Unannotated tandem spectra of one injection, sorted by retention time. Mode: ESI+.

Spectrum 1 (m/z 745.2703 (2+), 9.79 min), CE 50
Big peaks (>30%): 261.088,277.062
Mid-size peaks (10-30%): 206.529,390.428

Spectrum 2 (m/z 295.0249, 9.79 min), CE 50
Big peaks (>30%): 295.025
Mid-size peaks (10-30%): 64.467
Small peaks (<10%): 224.788

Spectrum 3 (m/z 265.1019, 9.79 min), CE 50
Big peaks (>30%): 247.092
Mid-size peaks (10-30%): 114.072
Small peaks (<10%): 52.949,67.071,67.898

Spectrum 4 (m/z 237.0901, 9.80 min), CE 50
Big peaks (>30%): 96.031,97.077,97.981,127.964,128.094,208.895

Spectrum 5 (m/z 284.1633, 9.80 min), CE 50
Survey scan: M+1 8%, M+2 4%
Big peaks (>30%): 239.108,240.110,241.101
Mid-size peaks (10-30%): 66.930,88.104,108.935,114.145,131.118,212.858,242.879

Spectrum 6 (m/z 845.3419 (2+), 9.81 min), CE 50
Big peaks (>30%): 177.553,199.933,228.419,239.106,261.090,304.896,413.937,767.345

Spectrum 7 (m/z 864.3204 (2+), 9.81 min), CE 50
Big peaks (>30%): 261.088,277.062
Mid-size peaks (10-30%): 329.551,613.155,631.477,826.512

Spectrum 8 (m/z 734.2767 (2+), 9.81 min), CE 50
Big peaks (>30%): 239.106,277.052,515.152
Mid-size peaks (10-30%): 158.670,189.528,245.957,744.690,1353.257

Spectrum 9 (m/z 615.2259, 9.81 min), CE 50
Big peaks (>30%): 137.967,239.106,277.055,522.290,529.136

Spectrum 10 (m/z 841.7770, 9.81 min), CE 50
Big peaks (>30%): 89.728,92.641,94.052,233.368,265.276,809.438

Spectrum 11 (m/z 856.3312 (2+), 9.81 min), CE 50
Big peaks (>30%): 222.684,253.632,261.088,318.704,451.399,612.980,615.807,803.120,1056.197

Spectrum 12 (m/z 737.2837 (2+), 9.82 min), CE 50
Big peaks (>30%): 261.088
Small peaks (<10%): 157.133

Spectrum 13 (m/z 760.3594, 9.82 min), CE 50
Big peaks (>30%): 283.069,284.073
Mid-size peaks (10-30%): 239.105,261.087
Small peaks (<10%): 162.109,283.790,522.165,591.862,705.305

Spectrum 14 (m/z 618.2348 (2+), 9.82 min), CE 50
Big peaks (>30%): 132.616,162.846,250.528,261.092,387.013,502.227

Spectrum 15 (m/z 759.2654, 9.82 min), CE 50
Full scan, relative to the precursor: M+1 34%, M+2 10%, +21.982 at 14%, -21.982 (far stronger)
Big peaks (>30%): 283.070
Small peaks (<10%): 261.088,283.110

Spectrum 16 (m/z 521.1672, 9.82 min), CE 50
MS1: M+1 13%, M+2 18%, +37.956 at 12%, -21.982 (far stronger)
Big peaks (>30%): 283.070
Small peaks (<10%): 261.088,496.099

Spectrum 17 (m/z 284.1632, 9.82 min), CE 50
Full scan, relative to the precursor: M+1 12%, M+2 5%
Big peaks (>30%): 65.185,72.558,88.819,176.632,241.104

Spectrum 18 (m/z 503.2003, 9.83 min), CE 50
Big peaks (>30%): 239.106,247.092
Mid-size peaks (10-30%): 67.951,70.219,82.598,98.624

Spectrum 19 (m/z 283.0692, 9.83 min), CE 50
Big peaks (>30%): 239.106
Mid-size peaks (10-30%): 131.118,283.070
Small peaks (<10%): 88.076,112.100,152.038

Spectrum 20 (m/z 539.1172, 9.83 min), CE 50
Big peaks (>30%): 62.036,229.279,299.002,301.020,514.832

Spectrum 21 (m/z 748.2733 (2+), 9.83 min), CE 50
Big peaks (>30%): 154.098,244.022,283.072,386.616,636.982,995.605,1226.079

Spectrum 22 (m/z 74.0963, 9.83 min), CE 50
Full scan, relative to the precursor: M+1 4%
Big peaks (>30%): 74.096
Mid-size peaks (10-30%): 46.065

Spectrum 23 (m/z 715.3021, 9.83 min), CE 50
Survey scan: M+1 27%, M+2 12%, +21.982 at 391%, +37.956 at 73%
Big peaks (>30%): 239.106
Mid-size peaks (10-30%): 179.712,238.615
Small peaks (<10%): 254.172,260.610

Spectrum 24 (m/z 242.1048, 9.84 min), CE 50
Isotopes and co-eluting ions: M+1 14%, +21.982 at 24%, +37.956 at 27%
Big peaks (>30%): 242.105
Mid-size peaks (10-30%): 184.049,195.058,199.158

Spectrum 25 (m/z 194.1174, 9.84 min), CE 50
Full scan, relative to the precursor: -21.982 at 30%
Big peaks (>30%): 135.044,194.118
Mid-size peaks (10-30%): 58.065,94.069,107.049

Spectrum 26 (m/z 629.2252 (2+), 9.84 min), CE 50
Big peaks (>30%): 222.672,333.717,1009.427

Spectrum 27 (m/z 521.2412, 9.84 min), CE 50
Big peaks (>30%): 283.070
Small peaks (<10%): 88.985,107.901,261.088,354.437,468.936

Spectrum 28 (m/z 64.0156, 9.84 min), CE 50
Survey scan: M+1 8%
Big peaks (>30%): 40.880,46.649,53.541

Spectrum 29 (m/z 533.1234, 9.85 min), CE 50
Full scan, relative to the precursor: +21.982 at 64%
Big peaks (>30%): 85.906,201.873,251.857,295.026,297.706,315.113

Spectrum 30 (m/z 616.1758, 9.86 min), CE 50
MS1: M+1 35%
Big peaks (>30%): 497.143,498.149,557.163,616.175
Mid-size peaks (10-30%): 64.969

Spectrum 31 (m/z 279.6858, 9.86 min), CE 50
Big peaks (>30%): 50.497,52.277,163.181,167.558,182.055,242.245,254.644,279.687

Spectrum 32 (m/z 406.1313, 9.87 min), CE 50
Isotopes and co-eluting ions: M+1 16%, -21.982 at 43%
Big peaks (>30%): 406.133
Mid-size peaks (10-30%): 74.747,115.908,167.844,298.654

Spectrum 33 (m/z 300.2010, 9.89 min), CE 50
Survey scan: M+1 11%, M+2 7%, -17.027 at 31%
Big peaks (>30%): 66.898,78.518,89.060,128.386,265.119

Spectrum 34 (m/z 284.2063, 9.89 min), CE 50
Big peaks (>30%): 239.105
Mid-size peaks (10-30%): 74.351,79.783,271.481

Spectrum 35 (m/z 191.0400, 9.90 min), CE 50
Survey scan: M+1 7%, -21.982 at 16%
Big peaks (>30%): 191.040
Mid-size peaks (10-30%): 46.526,57.517,62.929,74.860,92.275,105.963

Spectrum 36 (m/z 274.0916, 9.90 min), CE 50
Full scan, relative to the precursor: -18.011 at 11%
Big peaks (>30%): 76.766,116.818,211.234,212.025

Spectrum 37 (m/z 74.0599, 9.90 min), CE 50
Big peaks (>30%): 46.065
Small peaks (<10%): 74.060

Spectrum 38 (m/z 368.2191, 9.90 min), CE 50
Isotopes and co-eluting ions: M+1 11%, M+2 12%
Big peaks (>30%): 64.905,72.013,103.974,351.041,355.037

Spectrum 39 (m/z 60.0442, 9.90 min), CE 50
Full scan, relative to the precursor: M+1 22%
Big peaks (>30%): 43.018,60.044
Small peaks (<10%): 42.034,57.535

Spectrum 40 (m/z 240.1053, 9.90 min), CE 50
Big peaks (>30%): 240.109
Mid-size peaks (10-30%): 132.122
Small peaks (<10%): 70.065,71.068,85.084,88.076,89.079,131.118,152.037,193.059,221.944

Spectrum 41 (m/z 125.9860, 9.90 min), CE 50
Big peaks (>30%): 47.203,108.044

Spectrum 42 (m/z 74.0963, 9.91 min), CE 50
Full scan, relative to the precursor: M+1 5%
Big peaks (>30%): 74.096
Mid-size peaks (10-30%): 46.065

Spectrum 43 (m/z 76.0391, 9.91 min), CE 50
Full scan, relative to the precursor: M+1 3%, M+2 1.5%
Big peaks (>30%): 76.039
Mid-size peaks (10-30%): 57.909,60.138,66.995

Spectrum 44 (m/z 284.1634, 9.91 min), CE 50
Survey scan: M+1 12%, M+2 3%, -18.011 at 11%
Big peaks (>30%): 62.145,70.423,80.434,111.833,233.271,239.107,240.109,251.681

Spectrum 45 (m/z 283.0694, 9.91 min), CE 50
Big peaks (>30%): 239.106,283.069
Mid-size peaks (10-30%): 52.752,67.321,78.417,83.823,166.533

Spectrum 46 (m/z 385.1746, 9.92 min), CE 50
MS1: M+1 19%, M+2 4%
Big peaks (>30%): 108.288,122.502,239.106
Mid-size peaks (10-30%): 74.741,129.179,146.601,193.131,229.229,277.446

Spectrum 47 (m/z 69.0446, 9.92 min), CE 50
Big peaks (>30%): 69.045
Small peaks (<10%): 65.004

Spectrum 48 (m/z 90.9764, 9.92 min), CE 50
Big peaks (>30%): 47.549,60.615,72.483,76.919,88.319

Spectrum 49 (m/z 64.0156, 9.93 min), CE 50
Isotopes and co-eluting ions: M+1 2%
Big peaks (>30%): 49.593

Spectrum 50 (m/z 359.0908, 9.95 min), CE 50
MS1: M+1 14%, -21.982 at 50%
Big peaks (>30%): 191.040
Small peaks (<10%): 54.005,70.934,86.077,101.088,153.091

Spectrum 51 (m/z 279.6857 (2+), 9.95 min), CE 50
Big peaks (>30%): 67.841,72.057,95.861,100.393,102.863,119.259,206.152,276.853,342.488

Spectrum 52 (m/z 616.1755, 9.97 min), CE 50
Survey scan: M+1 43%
Big peaks (>30%): 497.142,498.149,557.167,616.175
Mid-size peaks (10-30%): 264.840,271.798,341.344,416.158,483.129,563.936

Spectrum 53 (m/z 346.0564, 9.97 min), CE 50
Big peaks (>30%): 94.986,128.004,128.987,155.999,157.005,170.013,256.060,269.944

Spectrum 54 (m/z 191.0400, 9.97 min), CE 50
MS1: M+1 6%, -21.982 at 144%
Big peaks (>30%): 191.040
Mid-size peaks (10-30%): 173.031
Small peaks (<10%): 49.943,62.982,178.131

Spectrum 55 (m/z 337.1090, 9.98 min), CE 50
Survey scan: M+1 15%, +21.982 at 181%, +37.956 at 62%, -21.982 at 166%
Big peaks (>30%): 64.807,84.171,91.559,99.034,191.041,244.725

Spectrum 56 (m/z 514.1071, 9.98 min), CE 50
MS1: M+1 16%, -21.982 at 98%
Big peaks (>30%): 57.963,63.001,168.944,195.990,196.975,197.984,240.987,257.015,264.005,264.939,281.006,324.048,369.046

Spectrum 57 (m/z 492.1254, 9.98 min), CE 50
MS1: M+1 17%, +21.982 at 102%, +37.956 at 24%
Big peaks (>30%): 96.550,127.623,223.985,227.353,478.011

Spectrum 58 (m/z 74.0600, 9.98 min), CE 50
Big peaks (>30%): 46.065
Small peaks (<10%): 74.060

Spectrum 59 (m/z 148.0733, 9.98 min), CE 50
Big peaks (>30%): 84.044,85.048,131.053
Small peaks (<10%): 56.049,130.050

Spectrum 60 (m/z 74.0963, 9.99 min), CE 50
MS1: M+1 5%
Big peaks (>30%): 74.096
Mid-size peaks (10-30%): 46.065

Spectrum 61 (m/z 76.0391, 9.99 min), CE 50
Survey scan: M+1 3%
Big peaks (>30%): 47.339,76.039

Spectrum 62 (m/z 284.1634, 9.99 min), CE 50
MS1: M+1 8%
Big peaks (>30%): 62.559,70.585,73.845,121.240,123.985,239.106,278.242

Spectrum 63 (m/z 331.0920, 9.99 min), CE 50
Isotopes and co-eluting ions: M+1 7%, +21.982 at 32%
Big peaks (>30%): 124.007,142.018,185.024,203.034
Mid-size peaks (10-30%): 55.044,293.855

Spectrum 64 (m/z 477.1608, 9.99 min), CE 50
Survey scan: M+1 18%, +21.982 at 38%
Big peaks (>30%): 66.004,177.194,203.033,230.818,239.105,393.744,444.764

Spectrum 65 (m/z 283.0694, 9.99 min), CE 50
Big peaks (>30%): 239.106,283.070
Mid-size peaks (10-30%): 59.046,116.912,213.062,275.741

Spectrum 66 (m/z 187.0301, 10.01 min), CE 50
Big peaks (>30%): 43.421,54.609,85.011,101.264,119.975,134.146

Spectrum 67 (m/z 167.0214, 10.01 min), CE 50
Big peaks (>30%): 84.960
Mid-size peaks (10-30%): 53.962,95.133,152.128

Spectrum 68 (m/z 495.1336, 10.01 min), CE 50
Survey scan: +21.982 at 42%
Big peaks (>30%): 73.974,84.032,116.917,432.379

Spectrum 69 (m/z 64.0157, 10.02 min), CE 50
Big peaks (>30%): 54.434

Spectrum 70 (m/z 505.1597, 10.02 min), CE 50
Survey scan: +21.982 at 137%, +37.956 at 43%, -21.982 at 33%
Big peaks (>30%): 94.003,101.016,148.191,381.653

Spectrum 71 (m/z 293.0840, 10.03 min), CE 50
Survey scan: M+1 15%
Big peaks (>30%): 57.356,111.255,210.634,293.085
Mid-size peaks (10-30%): 76.068,148.505,184.276,214.757,229.322

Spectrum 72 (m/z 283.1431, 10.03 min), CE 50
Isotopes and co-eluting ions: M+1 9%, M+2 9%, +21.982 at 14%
Big peaks (>30%): 72.058,136.086,239.106

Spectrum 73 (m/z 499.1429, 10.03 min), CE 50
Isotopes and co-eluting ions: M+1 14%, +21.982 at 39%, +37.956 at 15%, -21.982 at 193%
Big peaks (>30%): 68.932,97.918,219.845,353.074,414.671,452.895

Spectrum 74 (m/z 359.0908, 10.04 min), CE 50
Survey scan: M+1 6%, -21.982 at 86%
Big peaks (>30%): 191.040
Small peaks (<10%): 65.465,72.448,82.122,117.700,125.374,133.151,156.593,210.368

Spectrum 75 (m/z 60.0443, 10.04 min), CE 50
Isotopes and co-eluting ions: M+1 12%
Big peaks (>30%): 43.018,60.044
Small peaks (<10%): 40.925,42.034

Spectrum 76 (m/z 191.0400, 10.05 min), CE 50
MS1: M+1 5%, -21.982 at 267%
Big peaks (>30%): 191.040
Mid-size peaks (10-30%): 173.030
Small peaks (<10%): 45.271,57.288,86.137

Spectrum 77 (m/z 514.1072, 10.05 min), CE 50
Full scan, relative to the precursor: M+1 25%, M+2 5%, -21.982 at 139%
Big peaks (>30%): 168.943,179.971,195.991,197.981,201.811,240.990,279.028,281.004,306.038,324.050,369.048,431.890

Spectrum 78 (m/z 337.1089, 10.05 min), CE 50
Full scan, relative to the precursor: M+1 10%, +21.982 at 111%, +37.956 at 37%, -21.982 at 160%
Big peaks (>30%): 87.946,87.981,191.041,268.289

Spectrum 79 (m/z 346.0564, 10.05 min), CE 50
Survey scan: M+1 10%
Big peaks (>30%): 128.987,155.999
Mid-size peaks (10-30%): 157.008,174.008,256.064,335.113

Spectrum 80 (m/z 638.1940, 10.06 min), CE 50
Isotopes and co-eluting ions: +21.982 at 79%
Big peaks (>30%): 79.772,87.553,142.034,231.982,277.935

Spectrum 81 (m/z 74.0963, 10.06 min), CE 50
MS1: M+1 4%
Big peaks (>30%): 74.096
Mid-size peaks (10-30%): 46.065

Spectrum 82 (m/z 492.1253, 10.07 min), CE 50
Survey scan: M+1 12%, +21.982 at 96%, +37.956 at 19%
Big peaks (>30%): 128.987,215.036,226.028,289.775

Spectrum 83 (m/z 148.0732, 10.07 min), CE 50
Big peaks (>30%): 84.044,85.048,131.053
Small peaks (<10%): 57.053,102.075,130.050

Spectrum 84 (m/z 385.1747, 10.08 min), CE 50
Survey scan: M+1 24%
Big peaks (>30%): 101.976,138.004,239.106,380.750

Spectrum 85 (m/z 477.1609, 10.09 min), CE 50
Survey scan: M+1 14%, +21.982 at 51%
Big peaks (>30%): 54.447,60.722,62.481,78.834,94.922,109.681

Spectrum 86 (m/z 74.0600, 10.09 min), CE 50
Big peaks (>30%): 46.065
Small peaks (<10%): 74.060

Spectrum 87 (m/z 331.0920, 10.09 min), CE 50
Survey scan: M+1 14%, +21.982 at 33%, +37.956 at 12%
Big peaks (>30%): 124.007,142.018,203.035,226.050
Mid-size peaks (10-30%): 296.748

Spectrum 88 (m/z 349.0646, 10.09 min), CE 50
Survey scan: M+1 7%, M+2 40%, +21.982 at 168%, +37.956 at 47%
Big peaks (>30%): 159.007
Mid-size peaks (10-30%): 82.401

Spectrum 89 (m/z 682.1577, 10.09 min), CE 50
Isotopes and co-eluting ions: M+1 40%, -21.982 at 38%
Big peaks (>30%): 85.544,124.916,130.485,142.211,172.250,360.555

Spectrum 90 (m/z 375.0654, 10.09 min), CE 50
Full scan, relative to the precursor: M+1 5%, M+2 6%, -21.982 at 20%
Big peaks (>30%): 67.070,84.995,102.939,117.891,118.937,207.013

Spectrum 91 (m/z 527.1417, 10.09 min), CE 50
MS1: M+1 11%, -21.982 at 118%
Big peaks (>30%): 191.039
Mid-size peaks (10-30%): 129.938,162.099,243.831,328.857

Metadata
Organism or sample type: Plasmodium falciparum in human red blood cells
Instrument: Thermo Orbitrap Exploris 240
Sample: health: infected; strain: PfD7-GFP; dose: 41 µM; material: red blood cells; time: 12 h; chromatography: HILIC; Atlantis Premier BEH Z-HILIC (100 x 2.1mm, 1.7um)
Project: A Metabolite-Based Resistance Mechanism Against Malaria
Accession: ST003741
